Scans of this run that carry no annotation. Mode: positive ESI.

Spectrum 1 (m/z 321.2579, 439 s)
121.059 3
149.088 3
151.972 2
161.088 3
165.124 2
183.136 3
184.020 2
184.147 5
191.143 2
195.091 3
195.154 2
197.986 2
227.019 2
245.219 3
247.083 3
247.127 3
249.829 2
253.190 2
277.220 3
284.161 3
289.209 2
291.156 4
291.179 2
305.247 2
312.174 2
319.174 4
319.222 100
319.382 3

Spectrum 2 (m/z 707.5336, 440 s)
123.003 47
152.985 57
223.095 52
249.137 49
310.902 60
344.068 51
349.171 42
375.687 48
395.177 43
401.062 54
412.299 43
425.122 57
465.144 49
490.872 43
522.335 45
559.144 58
609.472 49
639.175 54
698.785 46
703.428 64
705.477 100

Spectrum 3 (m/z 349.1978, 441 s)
119.088 44
239.123 45
260.035 50
268.187 56
270.313 100
305.215 44

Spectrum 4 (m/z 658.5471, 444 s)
134.087 64
157.066 48
184.885 49
226.950 100
239.235 51
267.190 55
272.090 55
281.138 45
301.174 69
307.152 54
321.249 50
335.216 65
343.180 45
361.231 80
362.231 46
364.199 54
365.207 60
373.234 56
413.005 48
436.221 58
450.309 49
459.282 55
460.276 48
484.363 46
547.333 46
621.392 68
643.354 46
656.369 51

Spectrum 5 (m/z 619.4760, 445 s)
167.069 6
277.143 9
306.211 6
308.157 6
313.273 7
318.201 8
319.144 8
319.219 6
321.199 6
321.237 100
322.239 36
325.228 11
333.013 7
335.225 11
345.910 7
348.298 9
376.155 7
378.819 9
406.719 7
412.216 8
557.160 6
583.348 6
583.420 8
601.153 7
603.283 6
612.829 8
617.402 5

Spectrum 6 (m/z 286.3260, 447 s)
59.957 7
110.902 8
111.115 6
123.114 8
155.174 5
160.046 6
183.101 7
185.083 7
205.199 6
224.209 7
225.953 6
226.189 6
233.221 6
234.194 7
237.214 7
243.092 6
249.219 7
254.929 6
258.885 6
261.966 7
263.120 6
266.242 7
267.262 6
268.223 8
268.305 6
284.291 10
284.329 100
284.722 6

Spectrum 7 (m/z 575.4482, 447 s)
105.082 82
137.131 62
141.129 65
143.086 65
149.135 63
172.095 82
189.126 63
249.100 55
255.111 63
275.178 65
277.177 56
278.204 63
287.176 69
309.200 62
322.235 56
328.089 56
341.211 89
356.914 61
389.261 65
396.367 65
413.367 76
414.378 100
458.864 59
496.029 56
532.291 55
533.353 54
559.442 59
561.308 75

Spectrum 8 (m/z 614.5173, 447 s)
133.086 8
190.031 8
206.135 8
219.115 8
247.075 7
251.193 7
253.780 7
293.215 7
314.211 8
315.194 11
317.204 12
317.905 7
319.227 10
320.227 8
320.255 7
321.239 100
330.115 8
337.098 9
361.236 7
419.817 7
459.172 10
466.734 7
467.315 7
487.273 10
535.884 7
541.311 7
549.380 7
581.490 13

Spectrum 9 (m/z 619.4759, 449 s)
321.239 100
322.243 27
323.245 4

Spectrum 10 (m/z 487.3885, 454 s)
123.116 62
129.054 64
154.087 66
176.081 66
198.071 74
205.050 69
215.886 100
226.953 69
239.133 80
248.020 72
275.234 67
298.243 64
301.178 64
321.014 80
331.182 64
350.885 77
355.152 75
364.196 80
370.705 66
387.183 64
396.235 64
397.246 66
400.462 67
420.245 77
420.286 70
435.901 74
469.723 70
485.693 74

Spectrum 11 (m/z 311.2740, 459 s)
113.094 48
125.056 54
125.131 52
129.065 51
135.115 57
137.095 58
167.146 55
181.990 48
186.997 49
209.097 53
239.229 51
250.159 55
257.184 53
269.218 51
271.201 67
279.158 63
293.253 52
295.153 61
300.225 100
300.709 61
301.240 55
302.243 49
304.239 70
306.201 49
307.180 51
308.196 49
308.229 51
309.131 58

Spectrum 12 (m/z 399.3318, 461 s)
131.046 24
147.114 30
171.023 26
177.035 21
201.000 25
214.913 24
217.104 23
221.146 25
234.090 25
281.199 41
286.306 36
287.307 21
294.097 24
303.087 27
307.106 26
309.171 22
314.009 24
321.237 100
322.235 48
381.296 18
381.333 28
395.058 30
397.212 24

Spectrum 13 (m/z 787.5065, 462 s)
123.116 5
125.056 5
148.009 5
149.095 5
166.044 5
195.057 5
226.954 6
235.209 5
264.131 5
298.858 4
301.143 5
301.275 5
303.190 8
305.191 5
321.245 6
335.222 5
405.026 5
405.223 100
406.227 27
407.232 8
454.300 5
458.258 5
491.314 5
504.419 5
507.235 7
509.258 5
665.800 5
741.316 6

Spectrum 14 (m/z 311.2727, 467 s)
95.054 7
147.120 8
153.091 7
163.141 7
195.168 8
198.197 8
209.229 11
217.063 9
218.885 7
225.029 8
231.204 6
231.973 7
248.892 6
258.856 9
273.227 8
275.201 8
291.156 9
295.239 8
297.243 7
299.164 9
302.686 7
309.131 7
309.240 100

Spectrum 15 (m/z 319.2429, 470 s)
183.034 30
201.156 39
287.159 27
294.675 27
298.349 26
300.215 28
308.210 28
309.183 40
310.202 27
317.203 100

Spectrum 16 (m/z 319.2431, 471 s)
319.223 100

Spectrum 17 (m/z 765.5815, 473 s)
121.066 79
220.926 70
226.954 100
273.180 66
305.168 75
319.225 61
320.223 50
322.245 73
323.046 70
344.863 77
362.932 91
371.256 71
400.206 70
431.279 75
436.079 62
465.272 73
466.532 57
467.542 80
469.317 73
476.211 66
523.610 70
561.453 75
566.899 88
577.770 70
607.403 89
621.823 70
657.143 66
696.362 62

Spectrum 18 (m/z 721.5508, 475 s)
153.054 29
155.065 26
220.142 26
226.951 43
228.949 26
259.202 28
262.176 29
281.294 27
292.894 27
319.221 59
321.143 26
363.251 30
387.250 25
389.344 28
392.323 28
407.756 27
409.216 30
421.205 28
423.155 50
423.221 32
429.259 51
561.448 91
561.601 25
562.458 100
583.301 30
598.687 33
659.392 31
719.431 38

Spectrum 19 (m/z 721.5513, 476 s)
147.114 29
158.964 26
207.184 28
224.927 27
226.949 27
235.121 28
300.974 26
319.221 65
320.227 46
370.230 26
425.171 26
426.276 45
429.256 78
430.267 26
497.315 29
561.450 100
562.455 53
576.776 30
580.807 27
628.842 26
653.340 32
653.379 28
698.622 36
703.122 26
709.295 32
712.410 33
719.435 33
719.792 27

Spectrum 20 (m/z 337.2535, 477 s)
110.031 11
116.081 9
123.040 30
124.058 10
125.020 9
149.090 9
166.093 82
168.102 9
176.115 11
177.123 100
178.123 13
181.080 72
195.009 9
195.029 9
195.098 16
195.134 12
196.102 14
221.113 10
235.127 21
247.165 9
247.212 9
285.253 9
308.227 9
308.711 9
315.213 10
319.224 41
335.207 14
335.255 37

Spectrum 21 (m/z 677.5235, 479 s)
148.996 37
163.067 39
176.028 31
226.954 33
230.955 32
243.935 31
298.861 31
314.277 31
319.220 100
320.098 30
320.221 72
321.246 35
337.083 31
351.213 36
363.251 38
379.206 31
379.240 36
381.225 31
390.298 31
401.102 40
408.905 44
430.151 44
432.127 33
535.242 35
579.307 35
634.388 31
636.893 38
674.334 34

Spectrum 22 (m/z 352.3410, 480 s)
122.924 8
125.125 8
129.072 8
137.130 8
140.128 9
170.165 8
174.100 9
189.163 13
195.169 10
199.167 8
208.102 8
208.125 8
212.199 15
249.186 10
251.158 8
267.160 11
268.167 9
285.169 10
292.192 9
305.254 9
318.302 8
331.047 8
331.297 26
332.213 13
334.311 8
335.289 100
336.301 21
337.287 8

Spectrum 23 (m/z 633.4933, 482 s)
176.113 3
193.121 3
207.097 13
208.097 3
209.106 3
210.120 4
229.057 4
229.159 4
314.281 3
319.221 100
320.227 25
321.233 5
333.235 4
334.217 3
335.199 18
337.191 3
337.233 35
338.238 9
338.279 3
339.246 3
341.166 3
374.227 3
496.273 3
535.441 3
554.285 4
592.217 3
630.391 3
631.422 3

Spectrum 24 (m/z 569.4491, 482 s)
68.091 5
144.098 5
226.944 6
254.205 5
270.313 5
273.178 46
274.182 12
275.145 6
276.067 5
277.136 6
277.216 5
277.269 5
279.228 5
311.704 6
319.223 100
319.781 5
320.226 52
346.196 5
351.236 5
371.223 5
375.237 8
413.709 7
421.335 5
424.196 5
510.410 6
532.341 5
550.421 5
567.285 5

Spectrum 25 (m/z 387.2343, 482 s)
153.130 4
156.117 6
175.110 4
239.179 5
267.163 6
271.119 5
273.179 11
274.186 5
275.188 5
285.173 4
286.192 4
301.199 4
319.223 100
320.229 12
321.231 13
322.274 4
342.307 5
344.723 4
385.204 3
385.242 6

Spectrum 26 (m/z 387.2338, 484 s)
118.947 8
141.955 7
153.091 7
187.149 10
223.208 8
267.239 7
273.177 34
277.219 7
305.205 8
307.218 9
313.276 9
319.222 100
319.312 8
320.226 32
321.234 7
322.245 9
346.777 10
370.747 7
385.223 8

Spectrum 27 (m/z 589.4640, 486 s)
205.155 58
209.050 58
216.178 62
226.945 88
257.183 71
277.132 61
282.271 53
285.225 80
291.145 53
291.192 53
293.101 55
293.220 55
305.169 55
309.265 61
312.113 85
320.222 53
325.249 59
372.219 71
390.828 58
393.216 91
409.331 67
413.331 61
425.211 68
458.274 55
496.448 55
551.030 67
567.940 64
570.467 100

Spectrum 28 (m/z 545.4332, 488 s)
173.043 86
249.143 76
250.181 100
293.197 94
319.229 78
320.234 90
325.260 76
366.253 90
373.238 73
421.387 76
435.144 100
471.289 86
498.487 92

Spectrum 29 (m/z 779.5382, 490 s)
137.056 22
205.192 19
221.194 19
237.103 22
246.074 23
249.187 19
257.146 19
292.203 23
319.218 37
325.274 19
360.215 21
376.194 20
394.209 19
421.882 20
430.796 19
467.220 22
485.311 19
509.265 35
510.280 26
511.283 100
512.283 24
532.392 20
550.911 19
554.772 19
596.589 19
737.328 20
766.625 19
777.487 24

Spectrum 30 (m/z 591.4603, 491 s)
95.114 7
148.118 6
167.066 6
173.138 7
180.070 7
181.084 6
259.122 7
275.275 8
279.068 6
291.180 6
296.156 6
320.162 7
320.222 6
337.244 7
362.925 6
397.345 7
411.360 100
412.202 7
412.364 46
413.379 9
417.308 8
429.377 7
430.365 9
430.408 7
431.317 6
451.721 9
512.782 6
589.424 31

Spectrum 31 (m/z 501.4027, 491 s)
196.129 42
219.015 45
223.063 49
223.214 68
226.950 80
227.953 100
306.016 62
321.242 44
332.226 48
350.248 45
365.268 44
366.189 52
367.161 45
373.177 54
377.078 50
388.853 50
468.038 45
469.137 43

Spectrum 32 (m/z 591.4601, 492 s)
95.079 5
109.096 5
157.104 7
163.113 5
196.120 5
221.070 5
240.919 5
245.111 5
294.945 6
305.202 6
309.207 6
319.225 8
326.235 5
330.082 5
339.254 5
344.295 5
394.363 5
411.359 100
412.282 5
412.363 32
413.365 16
429.374 12
430.379 8
435.851 8
557.424 5
575.403 5
589.371 7
589.430 24

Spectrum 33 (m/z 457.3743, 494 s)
111.076 51
139.115 60
147.117 54
203.892 44
311.862 62
315.143 64
319.221 100
339.159 50
358.220 54
380.309 62
437.329 46
437.374 53
454.318 50
455.309 61

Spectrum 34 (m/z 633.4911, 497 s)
158.964 23
227.956 20
286.309 24
288.922 20
310.201 23
318.999 19
319.222 100
320.226 83
334.240 35
335.199 29
336.197 25
340.274 24
353.234 18
362.926 43
377.237 19
383.073 22
430.910 30
448.343 32
466.429 22
497.115 19
546.554 25
563.356 23
586.824 20
588.450 21
595.418 26
596.264 19
631.352 25
631.415 77

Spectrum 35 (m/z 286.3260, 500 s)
109.071 40
113.092 34
119.083 34
127.110 29
138.095 36
163.143 33
165.157 29
187.092 37
189.163 100
207.173 60
208.174 26
211.194 31
223.167 27
253.211 28
255.155 27
267.262 33
268.291 33
284.291 79
284.324 34

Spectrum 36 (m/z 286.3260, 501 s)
92.056 22
109.101 27
109.119 28
111.113 28
123.075 41
123.122 30
125.092 24
125.129 22
133.101 24
137.093 24
140.114 25
143.107 25
147.119 27
151.107 26
155.106 30
165.160 26
179.181 24
185.145 36
189.160 84
190.170 25
207.170 100
208.175 39
220.931 36
242.183 23
246.102 29
247.186 25
253.216 21
269.306 34

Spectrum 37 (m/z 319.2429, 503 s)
72.981 70
153.049 70
189.164 80
192.215 89
212.121 85
233.823 75
260.097 100
273.108 72
278.253 70
289.684 70
296.752 70
317.117 70
317.216 79
317.248 82

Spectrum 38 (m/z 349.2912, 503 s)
85.080 32
155.107 37
171.114 32
180.110 33
189.109 46
195.059 34
195.115 36
212.136 36
235.131 40
237.121 39
281.003 31
303.043 34
307.298 49
315.181 48
325.193 35
328.207 44
335.298 32
347.252 100

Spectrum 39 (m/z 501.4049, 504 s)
158.962 54
169.115 41
205.124 45
222.065 42
226.207 47
226.947 100
227.956 45
229.147 44
293.211 45
299.188 45
319.155 48
319.215 53
360.895 41
379.183 48
381.190 48
401.103 45
416.893 55
418.760 48
423.245 54
425.824 47
435.157 60
447.214 49
448.726 53
458.288 58
481.420 54
483.317 44
499.287 66

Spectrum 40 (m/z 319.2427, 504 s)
95.089 75
113.964 59
146.969 58
165.035 71
191.176 44
191.898 59
219.858 56
231.834 65
238.865 48
246.965 44
258.286 46
275.274 56
277.186 66
285.098 44
308.193 58
317.260 100

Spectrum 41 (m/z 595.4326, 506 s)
169.126 19
183.101 23
183.131 22
201.054 20
223.208 19
226.957 20
239.260 21
251.199 35
273.182 25
281.164 20
301.137 20
313.270 100
316.863 29
319.222 31
321.242 22
325.238 73
329.237 20
397.239 23
404.872 19
406.227 21
445.344 26
459.812 25
488.734 22
555.055 24
575.423 40
576.435 22
577.516 37
593.442 37

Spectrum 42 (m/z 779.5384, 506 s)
165.125 14
185.049 20
239.275 14
243.082 15
298.360 14
307.184 15
321.243 22
333.237 14
337.237 16
347.227 23
393.207 21
395.236 15
398.732 20
449.312 14
453.263 16
498.315 14
509.272 40
510.275 37
511.285 50
511.351 14
512.276 15
557.322 20
560.917 14
587.805 14
616.428 16
769.242 18
770.749 15
777.479 100

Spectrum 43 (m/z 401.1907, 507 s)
141.936 5
143.120 6
153.086 5
157.089 4
158.970 4
223.206 4
235.202 4
241.791 5
253.226 7
257.120 6
264.119 6
287.187 6
290.226 4
293.204 6
299.256 8
307.159 7
316.176 5
321.237 100
322.240 23
323.249 6
325.272 10
332.923 4
333.238 10
334.239 7
389.234 6
389.731 6
398.763 4
399.301 7

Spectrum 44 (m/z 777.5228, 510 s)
187.095 17
222.080 16
226.945 29
310.264 24
314.154 15
314.281 16
319.222 100
319.283 16
320.227 35
321.114 16
321.241 20
333.242 25
430.914 19
444.281 18
485.332 15
498.896 19
509.277 28
510.285 16
511.282 25
519.275 16
523.321 25
594.445 15
602.476 17
610.776 18
757.416 16
773.524 19
775.423 23
775.482 24

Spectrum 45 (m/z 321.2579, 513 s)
264.888 2
319.222 100

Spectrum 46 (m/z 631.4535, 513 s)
96.918 43
158.969 55
183.106 45
185.037 40
205.186 36
211.200 36
291.193 37
294.179 36
307.218 93
313.267 49
314.273 40
319.218 65
321.234 100
322.245 41
333.236 79
335.260 58
347.934 42
351.276 37
356.104 41
424.889 37
430.909 46
430.940 37
451.299 39
469.349 62
602.402 37
628.381 62
628.440 37
629.390 52

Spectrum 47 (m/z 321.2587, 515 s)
125.091 2
136.963 2
179.155 2
275.055 2
306.705 2
318.755 3
319.221 100

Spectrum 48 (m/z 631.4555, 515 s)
99.041 78
158.966 61
193.193 63
226.950 85
251.003 69
289.185 66
303.163 83
305.165 71
307.222 69
312.969 61
320.234 76
322.234 75
333.234 100
337.216 73
351.268 63
362.912 69
363.231 85
368.064 61
372.165 66
409.307 61
416.218 73
488.692 93
496.821 64
498.915 63
525.994 68
537.348 61
601.186 64
629.421 71

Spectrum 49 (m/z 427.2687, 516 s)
93.073 28
158.963 40
162.970 21
189.161 21
208.114 31
216.922 25
220.930 23
226.954 56
239.182 22
239.234 24
251.149 29
282.168 22
284.336 22
301.131 38
329.163 24
335.200 22
349.273 91
351.246 26
362.799 24
384.196 23
384.914 22
393.229 22
405.191 28
409.309 31
409.354 23
424.318 26
424.937 22
425.286 100

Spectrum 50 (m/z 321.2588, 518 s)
82.046 3
105.926 3
111.116 3
139.002 3
166.154 3
180.819 3
188.967 3
191.140 3
200.918 3
217.054 3
233.738 4
242.881 3
244.774 3
252.146 3
263.979 4
273.740 3
275.224 3
277.076 3
277.101 3
286.896 4
288.689 4
289.183 3
297.099 3
299.133 3
303.296 3
305.278 3
310.710 4
319.222 100

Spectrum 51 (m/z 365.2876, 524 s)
110.029 7
131.083 3
133.066 3
137.058 3
149.090 9
150.095 3
162.962 4
193.118 10
222.156 24
223.162 6
235.133 7
237.142 9
249.187 3
251.159 18
252.193 3
262.151 4
263.160 100
264.162 21
277.176 4
286.306 3
291.196 6
300.197 4
347.258 6
348.258 8
349.262 4
363.253 5
363.287 8
363.346 4

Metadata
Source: Cyanobacteria
Acquired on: maXis
Preparation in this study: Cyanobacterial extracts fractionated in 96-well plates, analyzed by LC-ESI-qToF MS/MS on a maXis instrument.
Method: LC-ESI-qToF MS/MS, maXis
Project: Cyanobacteria
Repository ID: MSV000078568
